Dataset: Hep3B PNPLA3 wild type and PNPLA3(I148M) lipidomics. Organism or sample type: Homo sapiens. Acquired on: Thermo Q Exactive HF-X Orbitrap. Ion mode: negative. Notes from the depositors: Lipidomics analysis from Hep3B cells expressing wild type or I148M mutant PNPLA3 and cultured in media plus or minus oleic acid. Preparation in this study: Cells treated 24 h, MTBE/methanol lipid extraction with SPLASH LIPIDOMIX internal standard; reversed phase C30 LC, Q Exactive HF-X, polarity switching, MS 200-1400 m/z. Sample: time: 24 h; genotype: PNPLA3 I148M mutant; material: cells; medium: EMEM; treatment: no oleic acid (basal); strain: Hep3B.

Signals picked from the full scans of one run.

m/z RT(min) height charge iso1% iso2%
843.6600 15.63 1.4e6 1 52 17
707.5949 15.63 9.6e5 1 50 11
1016.7257 15.63 5.3e5 1 60 21
1052.6925 15.63 4.9e5 1 64 30
690.6043 15.64 1.1e7 1 47 13
758.5918 15.64 1.1e7 1 49 12
680.5756 15.64 9.4e5 1 47 41
713.6204 15.64 8.4e5 - - -
644.5981 15.64 6.2e5 1 46 12
854.6727 15.67 5.1e6 1 54 17
638.5728 15.68 2.4e6 1 41 8
706.5604 15.68 2.3e6 1 48 9
922.6603 15.68 1.1e6 1 62 21
781.6077 15.68 8.4e5 1 52 14
714.6237 15.70 3.9e5 - - -
814.6010 15.74 7.8e5 - - -
793.6290 15.74 6.7e5 1 49 15
857.6755 15.76 1.9e7 1 55 16
925.6628 15.76 1.6e6 1 53 -
797.6553 15.76 6.7e5 1 50 16
993.6500 15.76 4.8e5 1 55 18
772.5863 15.79 2.1e6 1 41 12
798.6044 15.80 9.2e5 1 42 12
846.6006 15.83 6.0e5 1 50 -
664.5887 15.85 7.3e6 1 48 11
732.5762 15.85 6.4e6 1 46 12
1166.7778 15.85 9.9e5 1 67 24
654.5597 15.85 4.8e5 1 48 36
618.5827 15.85 4.4e5 1 58 13
681.5788 15.85 4.1e5 1 46 -
828.6573 15.86 5.8e6 1 52 15
896.6444 15.86 1.2e6 1 57 15
782.6516 15.86 4.0e5 1 51 16
848.6167 15.94 1.2e6 1 53 16
831.6602 16.01 8.7e6 1 51 15
899.6472 16.02 7.7e5 1 51 -
860.6386 16.08 7.6e5 - - -
1383.8720 16.10 1.7e6 1 84 39
705.5764 16.10 9.9e5 1 43 13
637.5889 16.10 7.6e5 1 45 12
